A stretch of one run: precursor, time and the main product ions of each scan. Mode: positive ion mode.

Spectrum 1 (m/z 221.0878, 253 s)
peak_mz,Intensity
175.0866,100
193.0972,47
120.0795,45
135.0255,36
165.1024,28
203.0810,23
160.0763,21
137.1070,20
192.0664,18
103.0528,16
124.0384,15
176.0889,15
147.0903,13
130.0649,13
96.0430,12
191.0872,10
177.1005,9
144.0804,9

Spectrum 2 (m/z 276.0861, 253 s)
peak_mz,Intensity
170.0631,100
164.0703,84
212.0739,80
122.0591,49
210.0759,32
110.0592,31
182.0807,29
192.0935,29
136.0746,28
220.0877,25
138.0903,22
100.0383,19
129.0541,17
133.0312,17
111.0429,17
191.0851,16
104.0519,15
230.0854,14

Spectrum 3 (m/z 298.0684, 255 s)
peak_mz,Intensity
120.0801,100
140.0702,92
141.0208,81
185.0011,81
220.0888,68
193.0994,66
103.0530,64
144.0431,61
130.0659,59
115.0528,57
191.0832,57
189.1370,54
207.1515,54
98.0594,54
105.0677,53
146.0582,51
206.0801,50
122.0975,49

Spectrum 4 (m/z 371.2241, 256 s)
peak_mz,Intensity
146.0276,100
130.0662,43
229.0810,43
159.0130,43
228.0797,40
181.0437,36
120.0805,31
331.1307,31
291.0804,29
163.0351,27
313.1206,23
100.0197,23
105.0320,23
130.0500,22
165.1006,19
230.0789,19
167.0556,19
188.0717,18

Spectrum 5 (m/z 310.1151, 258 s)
peak_mz,Intensity
165.0658,100
183.0767,22
144.0438,18
120.0797,14
166.0689,9
137.0705,5
146.0594,5
139.0851,4
103.0197,3
114.0904,3

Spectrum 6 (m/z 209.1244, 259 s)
peak_mz,Intensity
139.0860,100
164.0708,41
110.0592,39
98.0582,37
120.0802,29
114.0908,27
167.0616,27
120.0422,26
138.1268,20
118.0639,19
140.0488,17
154.0734,16
183.1483,14
103.0538,12
137.0474,12
111.0908,10
140.0878,9
96.0433,8

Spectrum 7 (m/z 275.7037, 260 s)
peak_mz,Intensity
114.0903,100
142.0856,59
213.1596,23
112.0859,19
225.1710,12
115.0936,7
185.1649,7
95.0591,6
143.0891,5

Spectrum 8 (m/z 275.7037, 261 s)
peak_mz,Intensity
114.0903,100
142.0856,66
213.1597,27
112.0859,23
225.1710,14
185.1649,7
95.0592,6
115.0935,6
143.0890,5
214.1631,3

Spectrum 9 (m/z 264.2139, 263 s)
peak_mz,Intensity
114.0907,100
262.0978,58
142.0855,57
222.0582,40
213.1593,34
118.0641,26
150.1289,22
185.1654,21
202.1916,15
176.0541,15
217.0760,13
124.0505,10
143.0880,9
196.1322,9
144.0439,7
120.0807,7
164.0706,7
132.0447,7

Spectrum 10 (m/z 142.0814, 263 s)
peak_mz,Intensity
128.0488,100
117.0574,30
109.0270,26
106.0150,21
115.0539,21
99.0224,20
104.0596,19
116.0481,19
130.0641,18
105.0647,17
118.0614,16
117.0722,16
140.1077,14
118.9420,14
101.0374,13
109.0407,13
111.0892,12
119.9735,11

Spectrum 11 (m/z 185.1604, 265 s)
peak_mz,Intensity
97.9672,100
128.9384,44
183.0930,42
155.0314,40
125.0592,37
112.0149,34
115.0550,34
111.9849,30
110.0347,30
139.0382,28
127.0387,28
100.9322,22
118.9423,22
120.0794,20
144.0442,20
153.0570,19
118.0642,18
116.0478,17

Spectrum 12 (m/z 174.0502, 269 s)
peak_mz,Intensity
132.0438,100
128.0486,76
118.0643,47
104.0486,30
130.0645,20
117.0568,16
146.0596,16
129.0460,12
133.0471,9
105.0454,5
101.0373,5
102.0439,5
103.0537,5
156.0438,4
145.0735,4
131.0644,3
97.9936,3

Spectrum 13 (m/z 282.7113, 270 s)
peak_mz,Intensity
100.1107,100
128.1063,82
114.0904,57
120.0799,46
156.1015,42
142.0856,42
112.0860,33
227.1754,27
166.0864,24
225.1709,21
162.0915,13
213.1596,12
221.0921,11
220.0880,9
95.0593,9
208.0969,8
185.1646,7
129.1097,7

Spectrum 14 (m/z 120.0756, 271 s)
peak_mz,Intensity
103.0526,100
105.0437,32
107.0712,7
96.0515,4
95.0484,4
104.0579,3

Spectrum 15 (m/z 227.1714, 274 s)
peak_mz,Intensity
224.1174,100
120.0803,91
196.0862,53
97.9893,50
142.0644,33
125.0721,29
181.0959,26
168.0817,22
109.9915,18
118.0646,18
130.0644,18
103.0518,16
197.0917,16
100.9908,15
143.0593,15
122.0583,14
156.0782,14
134.0265,13

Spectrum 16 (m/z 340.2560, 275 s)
peak_mz,Intensity
132.0654,100
166.0861,72
190.0310,71
184.0605,60
134.9557,54
120.0813,42
338.1507,38
130.0633,33
191.9760,27
174.0578,26
245.1090,25
202.0556,23
296.1776,22
130.0865,20
179.0045,20
110.0702,20
110.0565,19
112.0203,19

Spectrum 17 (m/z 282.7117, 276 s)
peak_mz,Intensity
114.0904,100
128.1062,68
142.0856,68
100.1109,65
221.0922,55
120.0798,47
156.1013,35
244.2133,33
112.0858,29
227.1758,26
213.1597,23
166.0863,22
225.1710,17
162.0912,17
220.0882,15
185.1651,11
208.0967,7
95.0591,7

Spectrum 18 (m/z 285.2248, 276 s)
peak_mz,Intensity
114.0904,100
221.0922,71
142.0856,63
128.1062,42
100.1107,41
244.2131,39
120.0799,26
156.1017,23
213.1597,21
112.0858,16
166.0862,15
185.1650,12
227.1787,11
225.1704,10
162.0909,10
141.1132,7
115.0935,7
193.0974,6

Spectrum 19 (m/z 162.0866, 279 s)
peak_mz,Intensity
103.0537,100
120.0803,89
143.0589,44
116.0493,19
117.0582,15
118.0636,14
130.0631,11
104.0564,10
144.0674,9
123.9922,8
138.0909,7
135.1004,6
115.0539,6
145.0655,6
159.0387,6
110.0493,5
110.9762,5
114.0060,5

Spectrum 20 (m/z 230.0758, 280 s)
peak_mz,Intensity
104.0514,100
130.0641,92
170.0623,81
155.0611,58
112.1095,48
108.0797,46
97.9672,44
142.0647,44
114.0918,44
202.0775,42
122.0600,39
103.0522,39
160.0753,38
120.0803,37
214.1393,36
100.0749,35
164.0701,33
143.0727,32

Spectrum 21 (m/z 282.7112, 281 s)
peak_mz,Intensity
114.0902,100
142.0855,63
112.0857,23
213.1595,20
128.1062,16
100.1108,14
156.1014,12
227.1757,10
239.1862,8
221.0919,8
225.1707,7
115.0936,6
185.1647,6
95.0590,6
143.0887,5
244.2130,5
220.0879,4

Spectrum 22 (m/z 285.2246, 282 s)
peak_mz,Intensity
114.0903,100
142.0855,63
112.0860,23
213.1598,21
100.1108,21
128.1062,20
156.1014,12
221.0919,9
227.1756,8
239.1862,8
225.1704,7
95.0592,6
185.1649,6
115.0935,6
143.0887,5
244.2128,4

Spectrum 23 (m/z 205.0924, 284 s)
peak_mz,Intensity
120.0795,100
103.0530,40
163.1224,35
121.0745,23
118.0635,22
122.0822,19
130.0654,18
123.0896,15
191.1189,12
115.0534,11
203.0827,10
170.0599,10
145.0766,8
165.0696,8
149.1087,7
102.0454,7
146.0595,7
188.0698,6

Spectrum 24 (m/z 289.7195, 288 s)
peak_mz,Intensity
100.1107,100
128.1061,76
156.1014,41
114.0904,37
142.0855,28
112.0859,22
244.2135,18
227.1764,14
225.1706,9
241.1910,7
101.1142,6
129.1094,6
95.0589,5
185.1644,5
213.1597,4
199.1810,4
239.1868,4
157.1052,3

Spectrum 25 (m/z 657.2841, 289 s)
peak_mz,Intensity
657.2871,100
187.0711,89
651.2831,87
159.0766,81
651.6174,71
288.1189,68
187.1079,54
651.9518,42
383.1919,36
595.2653,27
187.1440,26
215.1384,25
652.2851,23
401.2021,20
270.1080,19
595.9347,17
595.5978,15
652.6200,15

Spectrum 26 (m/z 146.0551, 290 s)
peak_mz,Intensity
118.0639,100
117.0564,81
119.0672,13
116.0483,10

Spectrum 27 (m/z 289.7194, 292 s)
peak_mz,Intensity
100.1108,100
128.1061,90
156.1013,54
112.0858,28
114.0904,27
142.0855,21
227.1754,21
239.1863,12
129.1094,8
213.1598,8
244.2127,7
95.0593,6
101.1142,6
241.1914,5
185.1649,5
199.1806,5
225.1710,4
157.1049,4

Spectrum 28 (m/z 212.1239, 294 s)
peak_mz,Intensity
98.0585,100
154.0735,44
114.0910,41
120.0436,39
183.1484,35
103.0529,34
144.0445,28
138.1266,25
160.0865,23
164.0676,22
155.0786,16
120.0788,16
155.1532,15
116.0476,13
152.1057,11
110.0683,11
136.0790,11
122.0834,10

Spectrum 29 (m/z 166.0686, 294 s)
peak_mz,Intensity
95.0595,100
137.0229,47
116.0492,23
109.0284,12
107.0125,12
144.0442,12
118.0636,12
117.0550,10
136.0393,8
138.0267,8
121.0753,7
104.9922,6
112.0873,5
120.0812,4
119.0646,4
96.0623,4
106.0647,4
107.0478,4

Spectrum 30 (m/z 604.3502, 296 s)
peak_mz,Intensity
133.0858,100
129.1013,98
174.0530,95
177.1113,95
110.0729,83
369.1412,83
120.0796,77
386.1677,77
303.0134,73
326.2465,72
535.0145,72
383.1622,70
111.0432,69
162.0928,69
331.1376,69
184.0544,64
284.1291,64
311.1692,64

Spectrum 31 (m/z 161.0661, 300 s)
peak_mz,Intensity
143.0596,100
144.0664,40
116.0482,37
117.0559,30
142.0517,8
145.0716,4

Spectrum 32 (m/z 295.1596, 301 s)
peak_mz,Intensity
100.1107,100
128.1062,48
114.0902,23
156.1015,13
142.0857,7
112.0859,7
101.1140,5
95.0592,5
258.2289,5
129.1094,4
110.0700,3

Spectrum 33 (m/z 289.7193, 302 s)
peak_mz,Intensity
114.0904,100
142.0856,72
128.1062,40
100.1108,32
112.0859,31
156.1013,30
227.1757,27
239.1869,20
199.1805,8
258.2285,8
95.0592,7
143.0889,6
115.0933,6
228.1790,4
289.7230,4
210.1488,4
213.1599,3

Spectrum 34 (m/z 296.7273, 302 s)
peak_mz,Intensity
100.1107,100
128.1062,36
156.1016,23
227.1757,10
112.0858,9
101.1140,7
114.0903,5
142.0857,4
239.1875,4
133.0853,3
241.1911,3

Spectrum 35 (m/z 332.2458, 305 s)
peak_mz,Intensity
114.0903,100
142.0856,43
112.0859,18
213.1597,12
326.2438,10
95.0591,9
196.1333,7
185.1648,7
115.0937,6
225.1711,6
150.1291,3
143.0890,3

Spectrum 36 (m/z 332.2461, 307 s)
peak_mz,Intensity
142.0856,100
114.0903,84
326.2438,48
112.0860,38
213.1597,36
225.1711,26
185.1648,17
196.1332,15
220.1679,14
227.1757,9
327.2471,9
143.0891,8
95.0592,8
255.1706,7
276.7100,6
332.2502,5
150.1292,5
115.0937,5

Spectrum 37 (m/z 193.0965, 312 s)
peak_mz,Intensity
115.0533,100
178.0775,48
179.0807,8
116.0568,8
165.0701,5
154.0727,5
164.1068,5
163.0864,5
98.0591,4
152.0610,4
191.0848,3

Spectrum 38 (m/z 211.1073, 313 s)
peak_mz,Intensity
115.0533,100
178.0773,39
103.0525,18
165.0695,14
98.0583,14
166.0771,13
95.0842,12
114.0896,11
105.0686,10
116.0564,9
193.1025,9
133.0639,9
179.0831,8
138.1274,6
154.0733,6
105.0439,6
107.0481,5
181.1006,5

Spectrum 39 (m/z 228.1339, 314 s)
peak_mz,Intensity
115.0532,100
193.1012,47
178.0780,34
181.1007,17
103.0525,14
133.0642,14
107.0476,11
166.0772,10
194.1041,10
165.0695,9
116.0564,9
105.0679,6
179.0821,5
110.0702,4

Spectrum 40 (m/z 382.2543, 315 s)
peak_mz,Intensity
142.0858,100
114.0904,66
339.2567,57
213.1600,43
339.7588,42
112.0861,42
326.2439,42
227.1752,38
340.2592,34
225.1705,30
156.1016,25
100.1114,19
283.7167,18
185.1655,15
128.1067,14
327.2462,13
284.2198,12
341.2632,11

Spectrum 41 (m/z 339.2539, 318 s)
peak_mz,Intensity
142.0855,100
114.0903,83
112.0858,52
100.1108,51
227.1752,43
225.1709,34
128.1062,32
156.1014,31
213.1597,24
326.2437,19
185.1648,16
210.1487,12
95.0591,10
283.7175,9
196.1331,9
199.1805,8
143.0890,8
339.2573,8

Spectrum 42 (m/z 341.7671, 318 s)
peak_mz,Intensity
142.0855,100
114.0902,88
100.1107,56
112.0858,51
340.2591,44
227.1753,42
128.1062,36
225.1708,32
156.1014,30
213.1597,23
326.2437,17
185.1647,16
210.1488,12
95.0591,10
196.1332,9
255.1705,8
283.7173,8
143.0889,8

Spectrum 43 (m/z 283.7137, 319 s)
peak_mz,Intensity
183.0765,100
220.0883,56
192.0929,17
221.0924,9
263.1391,9
205.0999,9
235.1119,8
184.0807,8
203.0852,6
204.0917,5
100.1103,5
281.1502,4
129.1013,4
110.0693,3
193.0975,3

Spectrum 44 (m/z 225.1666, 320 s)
peak_mz,Intensity
119.0718,100
118.0644,31
210.1274,17
115.0537,17
178.0777,11
132.0807,9
103.0525,9
193.1009,9
120.0790,8
104.0490,7
95.0581,6
211.1294,5
166.0771,4
106.0637,4
117.0567,4

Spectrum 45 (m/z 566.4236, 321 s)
peak_mz,Intensity
134.0259,100
142.0860,94
326.2435,80
196.1341,75
340.2585,57
339.2563,50
258.1342,47
100.1116,42
366.0838,40
453.3434,37
156.1010,34
227.1745,34
213.1591,33
210.1485,31
350.0879,30
236.1247,29
314.1165,28
129.0994,23

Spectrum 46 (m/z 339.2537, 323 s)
peak_mz,Intensity
142.0856,100
114.0903,81
112.0859,50
100.1108,44
326.2437,34
213.1597,30
227.1755,29
156.1015,26
128.1062,25
225.1709,19
185.1648,19
239.1868,13
210.1487,10
196.1330,10
95.0591,9
283.7176,9
220.1678,9
143.0889,8

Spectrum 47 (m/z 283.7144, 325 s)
peak_mz,Intensity
220.0883,100
192.0932,43
205.1019,23
221.0931,18
203.0860,18
235.1123,14
129.1009,13
100.1107,12
110.0702,9
95.0847,7
120.0791,6
204.0960,6
231.0812,5
142.0410,5
219.0823,5
236.1148,5
263.1075,5
202.0790,4

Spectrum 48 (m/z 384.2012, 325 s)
peak_mz,Intensity
384.2041,100
142.0855,21
213.1597,18
112.0861,16
100.1107,14
114.0901,13
340.2589,11
326.2435,11
312.2278,10
128.1065,9
156.1014,9
227.1756,9
185.1646,9
269.7019,9
225.1712,7
381.1965,7
199.1620,7
133.0844,6

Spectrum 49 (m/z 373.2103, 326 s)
peak_mz,Intensity
142.0858,100
100.1107,65
133.0854,48
114.0905,38
156.1013,38
340.2584,37
185.1652,36
144.0760,33
213.1604,31
112.0864,27
339.2577,25
166.0903,25
227.1764,24
188.1083,21
128.1068,21
298.2113,18
225.1699,17
312.2280,17

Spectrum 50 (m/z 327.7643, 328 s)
peak_mz,Intensity
100.1103,100
114.0899,59
142.0855,55
326.2438,49
227.1752,48
120.0806,31
132.0656,29
213.1599,24
128.1058,20
220.1669,18
216.2077,16
185.1660,16
129.1013,15
95.0838,14
283.7177,14
202.1905,13
156.0995,13
170.1532,13

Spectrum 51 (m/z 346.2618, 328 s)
peak_mz,Intensity
100.1108,100
128.1062,69
156.1014,68
142.0856,64
112.0859,57
114.0903,52
340.2593,34
225.1708,33
227.1754,30
210.1489,15
213.1598,14
234.1833,14
185.1647,12
199.1804,12
241.1911,11
290.7254,10
95.0592,10
346.2653,8

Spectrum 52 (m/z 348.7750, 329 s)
peak_mz,Intensity
100.1108,100
128.1062,71
142.0856,68
156.1014,67
114.0903,60
112.0859,58
340.2594,32
225.1708,30
227.1755,29
210.1489,15
213.1598,15
234.1834,13
199.1804,12
185.1648,12
241.1910,11
95.0591,11
290.7255,10
326.2440,8

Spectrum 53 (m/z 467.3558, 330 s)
peak_mz,Intensity
142.0859,100
114.0904,84
100.1112,68
244.0948,43
112.0853,41
156.1019,41
134.0265,40
128.1070,35
379.1586,33
340.2592,31
346.2623,25
213.1607,21
326.2422,20
227.1759,20
210.1487,19
467.3600,19
241.1917,17
110.0696,15

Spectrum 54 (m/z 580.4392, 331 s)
peak_mz,Intensity
100.1105,100
210.1482,92
227.1747,78
340.2627,57
467.3600,55
128.1075,48
142.0863,48
196.1319,46
156.1011,45
326.2420,42
354.2725,41
453.3434,41
346.7651,39
580.4474,35
133.0854,35
346.2647,35
199.1796,29
114.0901,29

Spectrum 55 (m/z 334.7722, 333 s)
peak_mz,Intensity
100.1108,100
114.0902,65
142.0859,53
227.1753,26
156.1018,20
128.1060,19
202.1910,16
234.1835,16
213.1594,15
326.2441,15
290.7255,14
112.0858,11
210.1488,11
120.0795,11
199.1797,8
185.1646,8
216.2066,7
157.1370,7

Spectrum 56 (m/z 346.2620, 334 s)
peak_mz,Intensity
100.1108,100
142.0856,65
114.0904,54
156.1014,52
112.0859,50
128.1062,49
340.2594,39
227.1754,37
239.1866,18
210.1488,16
225.1709,13
213.1598,13
199.1805,11
185.1649,11
95.0591,9
290.7256,9
241.1912,9
346.2656,8

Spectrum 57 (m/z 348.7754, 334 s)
peak_mz,Intensity
100.1107,100
142.0856,63
114.0903,54
156.1014,50
128.1062,50
112.0859,48
340.2593,38
227.1754,35
239.1867,19
210.1488,17
213.1597,13
185.1648,11
225.1708,10
199.1805,10
95.0590,9
241.1911,9
290.7253,7
269.1859,7

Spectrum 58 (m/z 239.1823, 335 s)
peak_mz,Intensity
110.0704,100
196.0394,37
100.1109,32
140.0485,25
192.1375,24
124.0403,23
105.0685,22
207.0858,16
95.0589,15
144.0427,14
118.0627,14
147.0935,13
120.0804,13
220.1338,12
109.0634,12
95.0839,11
143.0569,11
118.9231,10

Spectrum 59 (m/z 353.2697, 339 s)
peak_mz,Intensity
100.1108,100
128.1062,57
156.1014,55
112.0859,33
142.0856,22
241.1911,20
225.1708,20
114.0905,18
227.1756,14
199.1805,11
224.1645,8
297.7333,7
210.1490,7
340.2595,7
101.1141,6
95.0591,6
269.1861,6
353.2732,5

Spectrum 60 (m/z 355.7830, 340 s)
peak_mz,Intensity
100.1108,100
128.1062,59
156.1014,54
112.0859,32
354.2751,22
142.0856,20
114.0904,18
241.1911,17
225.1708,16
227.1755,14
199.1805,10
224.1644,9
340.2594,9
101.1142,6
210.1489,6
95.0591,6
297.7334,6
239.1865,5

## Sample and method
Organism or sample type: Photorhabdus or Xenorhabdus
Instrument: impact
Preparation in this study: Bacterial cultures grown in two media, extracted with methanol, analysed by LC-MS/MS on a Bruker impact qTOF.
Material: bacterial culture extract
Method: Bruker impact qTOF LC-MS/MS
Extract: methanol
Project: PhotoXeno Thai screen
